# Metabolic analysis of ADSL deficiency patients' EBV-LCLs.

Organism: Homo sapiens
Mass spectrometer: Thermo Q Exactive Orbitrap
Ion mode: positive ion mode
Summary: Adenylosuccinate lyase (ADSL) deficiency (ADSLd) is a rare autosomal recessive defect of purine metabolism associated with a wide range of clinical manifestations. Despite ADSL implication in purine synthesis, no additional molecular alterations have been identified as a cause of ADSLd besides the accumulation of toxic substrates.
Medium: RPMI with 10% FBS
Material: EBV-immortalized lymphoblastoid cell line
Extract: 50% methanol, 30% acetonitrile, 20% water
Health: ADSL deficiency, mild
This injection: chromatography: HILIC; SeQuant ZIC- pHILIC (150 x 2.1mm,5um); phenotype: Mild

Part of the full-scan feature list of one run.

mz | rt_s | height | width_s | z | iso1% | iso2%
340.047 | 404 | 1.8e5 | 11 | - | - | -
780.631 | 404 | 1.4e5 | 9 | - | - | -
116.086 | 405 | 8.6e5 | 15 | - | - | -
718.021 | 405 | 2.4e5 | 13 | - | - | -
707.075 | 405 | 2.3e5 | 10 | - | - | -
338.050 | 405 | 2.2e5 | 9 | - | - | -
198.011 | 405 | 2.1e5 | 23 | - | - | -
716.024 | 405 | 1.8e5 | 16 | - | - | -
554.056 | 405 | 1.2e5 | 5 | - | - | -
717.061 | 406 | 7.5e5 | 13 | - | - | -
709.072 | 406 | 6.7e5 | 14 | - | - | -
499.056 | 406 | 2.6e5 | 9 | - | - | -
720.018 | 406 | 1.9e5 | 16 | - | - | -
446.053 | 406 | 1.9e5 | 9 | - | - | -
501.053 | 406 | 1.7e5 | 13 | - | - | -
444.056 | 406 | 1.5e5 | 13 | - | - | -
215.094 | 406 | 1.4e5 | 14 | - | - | -
503.051 | 406 | 1.3e5 | 8 | - | - | -
125.084 | 406 | 1.3e5 | 54 | - | - | -
284.099 | 406 | 1.2e5 | 4 | - | - | -
333.910 | 406 | 9.5e4 | 9 | - | - | -
722.015 | 406 | 9.3e4 | 15 | - | - | -
212.085 | 407 | 2.3e5 | 25 | - | - | -
497.060 | 407 | 2.1e5 | 6 | - | - | -
133.061 | 407 | 1.6e5 | 18 | - | - | -
82.945 | 407 | 1.3e5 | 16 | - | - | -
336.053 | 407 | 1.2e5 | 11 | - | - | -
235.154 | 407 | 1.0e5 | 8 | - | - | -
72.081 | 407 | 9.0e4 | 6 | - | - | -
714.027 | 407 | 8.3e4 | 15 | - | - | -
251.175 | 407 | 7.8e4 | 4 | - | - | -
117.068 | 409 | 6.0e5 | 8 | - | - | -
264.159 | 409 | 1.1e5 | 24 | - | - | -
212.110 | 409 | 1.0e5 | 7 | - | - | -
227.139 | 409 | 9.0e4 | 9 | - | - | -
156.984 | 409 | 8.3e4 | 13 | - | - | -
212.011 | 409 | 7.3e4 | 19 | - | - | -
220.182 | 410 | 9.9e4 | 19 | - | - | -
212.063 | 410 | 9.6e4 | 14 | - | - | -
212.087 | 411 | 1.9e5 | 11 | - | - | -
349.994 | 412 | 1.8e5 | 18 | - | - | -
115.050 | 412 | 1.1e5 | 9 | - | - | -
123.079 | 414 | 8.0e4 | 8 | - | - | -
294.032 | 414 | 7.8e4 | 13 | - | - | -
409.950 | 414 | 7.4e4 | 14 | - | - | -
79.029 | 414 | 7.2e4 | 10 | - | - | -
282.120 | 415 | 3.9e5 | 23 | - | - | -
268.154 | 415 | 8.1e4 | 51 | - | - | -
146.081 | 416 | 2.9e5 | 25 | - | - | -
152.071 | 416 | 1.4e5 | 30 | - | - | -
342.202 | 416 | 1.3e5 | 18 | - | - | -
198.862 | 416 | 1.1e5 | 9 | - | - | -
512.416 | 416 | 1.0e5 | 29 | - | - | -
273.134 | 416 | 8.7e4 | 11 | - | - | -
217.118 | 416 | 8.2e4 | 15 | - | - | -
160.108 | 416 | 8.0e4 | 16 | - | - | -
199.071 | 416 | 7.9e4 | 10 | - | - | -
270.181 | 418 | 1.8e5 | 28 | - | - | -
351.991 | 418 | 1.0e5 | 13 | - | - | -
298.097 | 418 | 1.0e5 | 13 | - | - | -
140.071 | 418 | 1.0e5 | 20 | - | - | -
196.865 | 418 | 9.6e4 | 14 | - | - | -
232.118 | 418 | 9.5e4 | 20 | - | - | -
302.147 | 418 | 8.7e4 | 18 | - | - | -
288.253 | 418 | 8.5e4 | 23 | - | - | -
262.144 | 418 | 8.4e4 | 32 | - | - | -
112.039 | 418 | 7.9e4 | 33 | - | - | -
261.144 | 418 | 7.7e4 | 9 | - | - | -
261.121 | 419 | 5.2e5 | 21 | - | - | -
98.984 | 419 | 2.7e5 | 14 | - | - | -
139.050 | 419 | 1.6e5 | 15 | - | - | -
107.070 | 419 | 1.4e5 | 19 | - | - | -
184.097 | 419 | 1.1e5 | 15 | - | - | -
240.171 | 419 | 1.0e5 | 39 | - | - | -
130.123 | 419 | 9.5e4 | 13 | - | - | -
540.447 | 419 | 8.1e4 | 16 | - | - | -
244.191 | 419 | 8.1e4 | 24 | - | - | -
120.066 | 419 | 7.5e4 | 19 | - | - | -
204.123 | 420 | 2.2e5 | 15 | - | - | -
306.181 | 420 | 1.2e5 | 23 | - | - | -
174.033 | 420 | 1.1e5 | 15 | - | - | -
257.136 | 420 | 8.1e4 | 11 | - | - | -
171.120 | 420 | 7.8e4 | 21 | - | - | -
128.082 | 420 | 7.7e4 | 10 | - | - | -
115.076 | 420 | 7.5e4 | 40 | - | - | -
130.050 | 420 | 7.4e4 | 19 | - | - | -
215.103 | 420 | 7.3e4 | 38 | - | - | -
430.071 | 421 | 9.2e4 | 8 | - | - | -
432.068 | 421 | 7.7e4 | 16 | - | - | -
365.207 | 421 | 7.6e4 | 11 | - | - | -
372.186 | 421 | 7.5e4 | 18 | - | - | -
139.050 | 423 | 1.3e5 | 9 | - | - | -
112.076 | 423 | 1.0e5 | 28 | - | - | -
143.087 | 423 | 8.2e4 | 15 | - | - | -
273.167 | 424 | 3.2e5 | 13 | - | - | -
215.125 | 424 | 3.0e5 | 19 | - | - | -
332.185 | 424 | 3.0e5 | 169 | 1 | 28 | -
376.259 | 424 | 1.5e5 | 11 | - | - | -
229.141 | 424 | 1.3e5 | 16 | - | - | -
610.184 | 424 | 1.2e5 | 41 | - | - | -
394.289 | 424 | 1.2e5 | 15 | - | - | -
218.110 | 424 | 1.0e5 | 19 | - | - | -
309.204 | 424 | 8.9e4 | 20 | - | - | -
153.066 | 424 | 8.5e4 | 20 | - | - | -
225.123 | 424 | 8.3e4 | 21 | - | - | -
188.128 | 424 | 7.9e4 | 37 | - | - | -
165.102 | 424 | 7.7e4 | 20 | - | - | -
159.076 | 424 | 7.2e4 | 28 | - | - | -
364.342 | 425 | 1.5e5 | 148 | - | - | -
168.123 | 425 | 1.5e5 | 21 | - | - | -
189.110 | 425 | 1.0e5 | 10 | - | - | -
439.382 | 425 | 1.0e5 | 35 | - | - | -
214.117 | 425 | 8.1e4 | 35 | - | - | -
240.123 | 425 | 7.6e4 | 16 | - | - | -
124.076 | 425 | 7.5e4 | 21 | - | - | -
237.170 | 426 | 1.1e5 | 15 | - | - | -
537.166 | 426 | 7.8e4 | 20 | - | - | -
193.095 | 428 | 1.7e5 | 27 | - | - | -
198.113 | 430 | 1.5e5 | 37 | - | - | -
280.165 | 430 | 1.2e5 | 30 | - | - | -
168.066 | 430 | 1.1e5 | 37 | - | - | -
98.984 | 431 | 2.4e5 | 13 | - | - | -
203.053 | 431 | 2.0e5 | 21 | - | - | -
332.006 | 431 | 1.8e5 | 37 | - | - | -
122.076 | 431 | 1.8e5 | 13 | - | - | -
101.074 | 431 | 1.6e5 | 23 | - | - | -
320.243 | 431 | 1.1e5 | 28 | - | - | -
107.060 | 431 | 9.5e4 | 33 | - | - | -
200.201 | 431 | 8.9e4 | 40 | - | - | -
221.138 | 431 | 8.6e4 | 33 | - | - | -
211.105 | 431 | 8.3e4 | 10 | - | - | -
212.064 | 431 | 7.9e4 | 15 | - | - | -
370.233 | 431 | 7.8e4 | 10 | - | - | -
401.247 | 431 | 7.8e4 | 35 | - | - | -
128.071 | 433 | 6.8e5 | 22 | - | - | -
126.055 | 433 | 4.7e5 | 84 | - | - | -
122.096 | 433 | 2.6e5 | 8 | - | - | -
208.108 | 433 | 2.4e5 | 170 | - | - | -
119.049 | 433 | 1.4e5 | 19 | - | - | -
231.143 | 433 | 1.2e5 | 27 | - | - | -
120.102 | 433 | 1.2e5 | 6 | - | - | -
150.055 | 433 | 1.1e5 | 6 | - | - | -
183.102 | 433 | 1.0e5 | 8 | - | - | -
90.055 | 433 | 9.9e4 | 15 | - | - | -
169.134 | 433 | 9.6e4 | 37 | - | - | -
184.133 | 433 | 9.6e4 | 9 | - | - | -
101.067 | 433 | 9.0e4 | 13 | - | - | -
190.050 | 433 | 9.0e4 | 11 | - | - | -
229.118 | 433 | 8.8e4 | 31 | - | - | -
155.118 | 433 | 8.7e4 | 25 | - | - | -
196.097 | 433 | 8.6e4 | 26 | - | - | -
154.086 | 433 | 8.4e4 | 40 | - | - | -
87.044 | 433 | 8.1e4 | 14 | - | - | -
236.149 | 433 | 8.0e4 | 43 | - | - | -
194.129 | 433 | 7.5e4 | 25 | - | - | -
162.985 | 433 | 7.5e4 | 18 | - | - | -
249.135 | 434 | 3.1e5 | 174 | 1 | 14 | -
118.123 | 434 | 1.8e5 | 19 | - | - | -
223.108 | 434 | 1.7e5 | 20 | - | - | -
358.050 | 434 | 1.1e5 | 8 | - | - | -
142.117 | 434 | 1.1e5 | 5 | - | - | -
149.071 | 434 | 8.4e4 | 10 | - | - | -
158.118 | 434 | 8.0e4 | 23 | - | - | -
223.169 | 434 | 7.9e4 | 32 | - | - | -
113.060 | 434 | 7.3e4 | 18 | - | - | -
122.076 | 435 | 2.7e5 | 15 | - | - | -
147.044 | 435 | 1.6e5 | 24 | - | - | -
122.087 | 435 | 1.5e5 | 20 | - | - | -
122.067 | 435 | 1.5e5 | 14 | - | - | -
118.065 | 435 | 1.3e5 | 32 | - | - | -
144.066 | 435 | 1.0e5 | 29 | - | - | -
200.128 | 435 | 9.0e4 | 26 | - | - | -
123.087 | 435 | 8.3e4 | 14 | - | - | -
91.054 | 435 | 8.0e4 | 17 | - | - | -
122.085 | 436 | 2.7e5 | 18 | - | - | -
248.170 | 436 | 2.4e5 | 134 | - | - | -
193.134 | 436 | 1.8e5 | 46 | - | - | -
208.128 | 436 | 1.8e5 | 168 | - | - | -
137.079 | 436 | 1.5e5 | 25 | - | - | -
229.155 | 436 | 1.2e5 | 27 | - | - | -
102.068 | 436 | 1.1e5 | 40 | - | - | -
186.222 | 436 | 1.0e5 | 15 | - | - | -
133.076 | 436 | 9.8e4 | 23 | - | - | -
197.117 | 436 | 7.8e4 | 29 | - | - | -
243.134 | 436 | 7.5e4 | 15 | - | - | -
123.044 | 438 | 3.2e5 | 17 | - | - | -
122.086 | 438 | 3.1e5 | 20 | - | - | -
212.106 | 438 | 1.5e5 | 13 | - | - | -
215.094 | 438 | 1.2e5 | 13 | - | - | -
113.071 | 438 | 8.4e4 | 35 | - | - | -
154.044 | 438 | 8.3e4 | 15 | - | - | -
145.979 | 438 | 8.2e4 | 11 | - | - | -
158.173 | 438 | 8.0e4 | 8 | - | - | -
195.113 | 438 | 7.7e4 | 19 | - | - | -
226.045 | 439 | 2.2e5 | 22 | - | - | -
144.079 | 439 | 1.3e5 | 28 | - | - | -
200.059 | 439 | 1.0e5 | 22 | - | - | -
248.027 | 440 | 1.8e5 | 23 | - | - | -
147.984 | 440 | 1.4e5 | 32 | - | - | -
205.118 | 440 | 9.1e4 | 11 | - | - | -
252.159 | 440 | 8.0e4 | 17 | - | - | -
206.140 | 442 | 1.4e5 | 58 | - | - | -
166.111 | 442 | 8.1e4 | 13 | - | - | -
162.058 | 443 | 1.9e5 | 11 | - | - | -
180.102 | 443 | 1.2e5 | 9 | - | - | -
123.040 | 443 | 1.2e5 | 6 | - | - | -
337.177 | 443 | 1.1e5 | 13 | - | - | -
128.107 | 443 | 1.1e5 | 13 | - | - | -
98.984 | 444 | 2.5e5 | 6 | - | - | -
123.078 | 444 | 2.2e5 | 15 | - | - | -
122.068 | 444 | 1.6e5 | 10 | - | - | -
476.306 | 444 | 1.4e5 | 8 | - | - | -
212.128 | 444 | 1.2e5 | 22 | - | - | -
280.165 | 444 | 1.1e5 | 8 | - | - | -
122.118 | 444 | 1.1e5 | 19 | - | - | -
246.134 | 444 | 1.0e5 | 18 | - | - | -
684.202 | 444 | 7.8e4 | 22 | - | - | -
162.102 | 445 | 4.6e5 | 20 | - | - | -
166.086 | 445 | 1.5e5 | 22 | - | - | -
274.910 | 445 | 1.2e5 | 11 | - | - | -
520.333 | 445 | 1.1e5 | 10 | - | - | -
153.091 | 445 | 9.6e4 | 9 | - | - | -
296.918 | 445 | 8.1e4 | 13 | - | - | -
102.091 | 447 | 5.2e5 | 32 | - | - | -
132.066 | 447 | 2.9e5 | 25 | - | - | -
138.066 | 447 | 2.9e5 | 140 | - | - | -
126.074 | 447 | 2.4e5 | 182 | - | - | -
290.161 | 447 | 1.3e5 | 16 | - | - | -
483.408 | 447 | 1.2e5 | 11 | - | - | -
236.113 | 447 | 1.0e5 | 8 | - | - | -
183.078 | 447 | 9.7e4 | 10 | - | - | -
162.170 | 448 | 4.2e5 | 22 | - | - | -
99.055 | 448 | 3.3e5 | 209 | - | - | -
167.082 | 448 | 1.9e5 | 18 | - | - | -
304.300 | 448 | 1.7e5 | 95 | - | - | -
156.138 | 448 | 1.7e5 | 15 | - | - | -
210.170 | 448 | 1.2e5 | 13 | - | - | -
120.102 | 448 | 1.2e5 | 13 | - | - | -
242.158 | 448 | 1.1e5 | 11 | - | - | -
167.094 | 448 | 1.1e5 | 9 | - | - | -
162.134 | 449 | 7.4e5 | 10 | - | - | -
162.054 | 449 | 4.2e5 | 13 | - | - | -
162.088 | 449 | 3.3e5 | 10 | - | - | -
144.066 | 449 | 1.5e5 | 14 | - | - | -
117.091 | 449 | 1.4e5 | 10 | - | - | -
360.047 | 449 | 1.2e5 | 9 | - | - | -
162.131 | 450 | 7.7e5 | 14 | - | - | -
162.056 | 450 | 4.7e5 | 15 | - | - | -
162.096 | 450 | 3.7e5 | 17 | - | - | -
162.128 | 450 | 3.5e5 | 14 | - | - | -
98.984 | 450 | 2.9e5 | 10 | - | - | -
162.148 | 450 | 2.2e5 | 10 | - | - | -
103.039 | 450 | 2.0e5 | 20 | - | - | -
162.076 | 450 | 1.8e5 | 25 | - | - | -
162.155 | 450 | 1.1e5 | 10 | - | - | -
161.944 | 450 | 1.0e5 | 19 | - | - | -
168.069 | 450 | 7.5e4 | 42 | - | - | -
283.175 | 453 | 1.3e5 | 10 | - | - | -
224.186 | 453 | 9.8e4 | 18 | - | - | -
162.126 | 455 | 3.4e5 | 8 | - | - | -
161.092 | 455 | 2.5e5 | 30 | - | - | -
198.185 | 455 | 1.7e5 | 17 | - | - | -
174.992 | 455 | 1.0e5 | 14 | - | - | -
145.134 | 455 | 9.8e4 | 28 | - | - | -
164.136 | 455 | 8.8e4 | 70 | - | - | -
162.122 | 457 | 6.4e5 | 15 | - | - | -
139.050 | 457 | 1.6e5 | 9 | - | - | -
780.632 | 457 | 1.2e5 | 6 | - | - | -
203.015 | 457 | 9.1e4 | 14 | - | - | -
162.085 | 458 | 1.8e5 | 15 | - | - | -
202.180 | 459 | 2.0e5 | 109 | - | - | -
239.089 | 459 | 1.2e5 | 14 | - | - | -
87.044 | 459 | 1.0e5 | 14 | - | - | -
279.101 | 459 | 9.4e4 | 11 | - | - | -
195.123 | 461 | 4.4e5 | 217 | - | - | -
162.132 | 461 | 3.5e5 | 11 | - | - | -
98.984 | 461 | 3.2e5 | 18 | - | - | -
257.149 | 461 | 2.6e5 | 121 | - | - | -
207.159 | 461 | 2.4e5 | 138 | - | - | -
107.070 | 461 | 1.4e5 | 82 | - | - | -
250.988 | 461 | 1.3e5 | 14 | - | - | -
162.171 | 461 | 1.1e5 | 13 | - | - | -
540.447 | 461 | 1.0e5 | 58 | - | - | -
380.337 | 462 | 2.0e5 | 86 | - | - | -
185.129 | 462 | 2.0e5 | 81 | - | - | -
191.093 | 462 | 1.8e5 | 105 | - | - | -
186.113 | 462 | 1.3e5 | 97 | - | - | -
148.122 | 462 | 1.2e5 | 20 | - | - | -
101.074 | 462 | 9.0e4 | 41 | - | - | -
273.134 | 462 | 8.9e4 | 14 | - | - | -
153.091 | 462 | 8.7e4 | 20 | - | - | -
496.421 | 463 | 1.9e5 | 47 | - | - | -
167.082 | 463 | 1.8e5 | 8 | - | - | -
134.081 | 463 | 1.4e5 | 43 | - | - | -
212.033 | 463 | 9.9e4 | 22 | - | - | -
113.071 | 463 | 9.7e4 | 76 | - | - | -
537.165 | 463 | 9.5e4 | 24 | - | - | -
98.071 | 463 | 7.9e4 | 59 | - | - | -
222.170 | 464 | 1.3e5 | 54 | - | - | -
162.087 | 464 | 1.3e5 | 5 | - | - | -
147.115 | 464 | 1.0e5 | 19 | - | - | -
570.457 | 464 | 9.9e4 | 30 | - | - | -
166.111 | 464 | 7.7e4 | 46 | - | - | -
158.096 | 466 | 9.0e4 | 41 | - | - | -
277.089 | 467 | 1.2e5 | 23 | - | - | -
338.161 | 467 | 7.7e4 | 24 | - | - | -
123.055 | 468 | 3.7e5 | 105 | - | - | -
204.087 | 468 | 2.0e5 | 124 | - | - | -
147.022 | 468 | 1.2e5 | 25 | - | - | -
211.144 | 470 | 1.3e5 | 28 | - | - | -
229.141 | 470 | 1.2e5 | 28 | - | - | -
146.135 | 470 | 1.1e5 | 10 | - | - | -
115.075 | 470 | 8.2e4 | 62 | - | - | -
188.027 | 470 | 8.0e4 | 72 | - | - | -
146.126 | 470 | 7.4e4 | 18 | - | - | -
401.248 | 470 | 7.3e4 | 81 | - | - | -
150.055 | 470 | 7.3e4 | 72 | - | - | -
350.326 | 471 | 1.9e5 | 172 | - | - | -
101.060 | 471 | 1.5e5 | 43 | - | - | -
102.068 | 471 | 1.0e5 | 37 | - | - | -
236.113 | 471 | 8.5e4 | 23 | - | - | -
237.196 | 471 | 8.1e4 | 29 | - | - | -
171.106 | 471 | 7.5e4 | 10 | - | - | -
312.193 | 471 | 7.4e4 | 24 | - | - | -
204.123 | 472 | 6.0e5 | 5 | - | - | -
146.112 | 472 | 2.2e5 | 15 | - | - | -
139.050 | 472 | 1.7e5 | 8 | - | - | -
146.123 | 472 | 1.5e5 | 24 | - | - | -
439.382 | 472 | 1.1e5 | 11 | - | - | -
546.488 | 472 | 8.7e4 | 16 | - | - | -
328.160 | 472 | 8.1e4 | 8 | - | - | -
155.107 | 472 | 7.9e4 | 9 | - | - | -
199.180 | 472 | 7.9e4 | 19 | - | - | -
270.181 | 473 | 1.7e5 | 94 | - | - | -
228.123 | 473 | 1.4e5 | 105 | - | - | -
101.068 | 473 | 8.8e4 | 13 | - | - | -
220.182 | 473 | 8.2e4 | 27 | - | - | -
223.133 | 473 | 7.3e4 | 10 | - | - | -
272.150 | 475 | 1.6e5 | 168 | - | - | -
280.165 | 475 | 1.4e5 | 10 | - | - | -
184.097 | 475 | 9.6e4 | 52 | - | - | -
140.071 | 475 | 9.1e4 | 29 | - | - | -
171.120 | 475 | 7.6e4 | 30 | - | - | -
214.117 | 476 | 8.1e4 | 23 | - | - | -
173.117 | 476 | 7.7e4 | 6 | - | - | -
336.311 | 477 | 1.0e5 | 15 | - | - | -
223.169 | 477 | 8.2e4 | 25 | - | - | -
139.050 | 478 | 1.7e5 | 8 | - | - | -
406.203 | 478 | 1.3e5 | 25 | - | - | -
149.027 | 480 | 2.8e5 | 22 | - | - | -
172.097 | 480 | 2.4e5 | 135 | - | - | -
232.127 | 480 | 1.5e5 | 10 | - | - | -
212.127 | 480 | 1.2e5 | 16 | - | - | -
254.139 | 480 | 1.1e5 | 63 | - | - | -
216.123 | 480 | 1.0e5 | 33 | - | - | -
158.118 | 480 | 9.6e4 | 23 | - | - | -
186.222 | 480 | 8.0e4 | 82 | - | - | -
251.164 | 480 | 7.6e4 | 16 | - | - | -
241.155 | 481 | 6.7e5 | 204 | - | - | -
188.035 | 481 | 5.3e5 | 16 | - | - | -
98.984 | 481 | 2.7e5 | 6 | - | - | -
210.017 | 481 | 1.9e5 | 21 | - | - | -
212.065 | 481 | 1.1e5 | 11 | - | - | -
171.120 | 481 | 9.8e4 | 26 | - | - | -
168.069 | 481 | 9.0e4 | 19 | - | - | -
206.072 | 481 | 7.7e4 | 16 | - | - | -
434.312 | 481 | 7.3e4 | 19 | - | - | -
247.079 | 482 | 1.5e5 | 19 | - | - | -
212.062 | 482 | 1.1e5 | 9 | - | - | -
250.010 | 483 | 1.1e5 | 20 | - | - | -
188.958 | 483 | 7.4e4 | 58 | - | - | -
126.055 | 486 | 4.2e5 | 50 | - | - | -
98.984 | 486 | 3.2e5 | 10 | - | - | -
191.082 | 486 | 1.0e5 | 20 | - | - | -
140.011 | 487 | 2.6e5 | 172 | - | - | -
252.144 | 487 | 2.1e5 | 144 | - | - | -
156.102 | 487 | 1.5e5 | 85 | - | - | -
228.269 | 487 | 1.0e5 | 38 | - | - | -
405.200 | 488 | 4.7e5 | 134 | - | - | -
342.202 | 488 | 1.1e5 | 45 | - | - | -
178.107 | 488 | 8.7e4 | 15 | - | - | -
276.196 | 490 | 2.1e5 | 120 | - | - | -
230.175 | 490 | 7.2e4 | 10 | - | - | -
185.092 | 491 | 1.6e5 | 155 | - | - | -
280.165 | 491 | 1.4e5 | 78 | - | - | -
173.081 | 491 | 9.5e4 | 35 | - | - | -
225.148 | 491 | 7.3e4 | 35 | - | - | -
102.128 | 492 | 3.8e5 | 64 | - | - | -
212.085 | 492 | 2.4e5 | 35 | - | - | -
291.022 | 492 | 1.1e5 | 18 | - | - | -
269.040 | 494 | 1.4e5 | 18 | - | - | -
172.120 | 494 | 1.2e5 | 24 | - | - | -
295.166 | 495 | 1.5e5 | 143 | - | - | -
247.129 | 495 | 1.4e5 | 33 | - | - | -
247.058 | 496 | 7.9e5 | 19 | - | - | -
153.066 | 496 | 8.6e4 | 29 | - | - | -
101.074 | 496 | 8.1e4 | 15 | - | - | -
197.090 | 497 | 3.4e5 | 18 | - | - | -
212.077 | 499 | 9.0e4 | 24 | - | - | -
786.163 | 499 | 8.5e4 | 16 | - | - | -
